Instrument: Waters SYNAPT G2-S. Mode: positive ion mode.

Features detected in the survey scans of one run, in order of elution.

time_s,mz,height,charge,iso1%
645,227.201,2.1e3,1,23
645,699.500,1.6e3,1,44
645,829.667,8.7e2,-,-
645,810.759,6.7e2,1,68
645,891.671,6.0e2,-,-
645,605.478,5.9e2,-,-
645,787.674,4.8e2,-,-
645,866.595,4.0e2,-,-
647,621.449,1.0e3,1,44
647,920.730,8.4e2,-,-
647,797.740,7.8e2,-,-
647,848.768,7.8e2,1,57
647,824.768,7.6e2,-,-
647,537.488,7.0e2,-,-
647,832.683,6.9e2,-,-
647,827.710,6.4e2,-,-
647,600.519,5.6e2,-,-
647,827.654,5.1e2,-,-
647,839.292,4.9e2,-,-
647,834.751,4.9e2,-,-
647,857.680,4.5e2,-,-
647,850.783,4.2e2,-,-
647,846.756,4.2e2,1,72
647,871.743,4.1e2,-,-
647,744.540,3.9e2,-,-
647,775.614,3.6e2,-,-
647,826.696,3.6e2,-,-
648,542.567,7.7e2,-,-
648,539.378,5.3e2,-,-
648,672.535,4.5e2,-,-
648,663.461,3.8e2,-,-
648,896.717,3.8e2,1,70
649,694.545,5.8e3,1,39
649,715.475,2.4e3,1,33
649,655.476,1.5e3,1,45
649,671.450,1.4e3,-,-
649,677.439,1.0e3,-,-
649,661.463,8.0e2,-,-
649,814.578,7.8e2,1,53
649,651.524,6.2e2,-,-
649,577.334,6.0e2,-,-
649,804.659,4.5e2,-,-
650,703.453,1.2e3,1,37
650,884.666,1.1e3,-,-
650,687.478,5.5e2,-,-
650,481.473,4.7e2,-,-
650,682.523,4.2e2,-,-
650,870.727,4.0e2,-,-
651,841.665,7.4e2,-,-
651,522.472,6.6e2,-,-
651,747.552,5.4e2,1,71
651,845.674,4.4e2,-,-
651,717.502,3.7e2,-,-
651,787.623,3.6e2,-,-
651,527.430,3.5e2,-,-
652,650.520,1.3e3,-,-
652,794.722,7.0e2,-,-
652,768.705,5.6e2,-,-
652,837.772,4.0e2,-,-
652,820.642,3.5e2,-,-
653,682.504,5.5e2,-,-
653,870.642,5.1e2,-,-
653,594.369,4.6e2,-,-
653,706.502,4.1e2,-,-
653,776.548,3.7e2,-,-
653,614.486,3.6e2,-,-
654,840.641,1.9e3,-,-
654,505.183,8.5e2,-,-
654,638.483,4.9e2,-,-
654,701.529,4.8e2,-,-
654,627.424,4.7e2,-,-
654,759.494,4.3e2,-,-
654,677.470,3.9e2,-,-
655,611.448,7.6e2,1,47
655,815.661,7.1e2,-,-
655,829.716,3.7e2,-,-
656,705.504,7.8e2,1,48
656,804.653,6.4e2,-,-
656,920.741,5.6e2,-,-
656,537.394,4.9e2,-,-
656,813.636,4.6e2,1,49
656,553.368,3.7e2,-,-
656,187.146,3.6e2,-,-
656,563.503,3.5e2,-,-
657,489.282,6.0e2,-,-
657,842.671,4.7e2,-,-
658,559.517,7.3e2,-,-
658,770.559,6.5e2,-,-
658,726.531,4.9e2,-,-
658,537.535,4.7e2,-,-
658,199.181,3.9e2,-,-
659,796.614,2.5e3,1,56
659,664.509,2.3e3,2,64
659,810.749,8.6e2,-,-
659,818.672,6.3e2,-,-
659,788.622,4.5e2,-,-
659,920.715,4.1e2,-,-
659,734.535,3.7e2,-,-
660,395.167,5.6e2,-,-
660,575.489,5.1e2,-,-
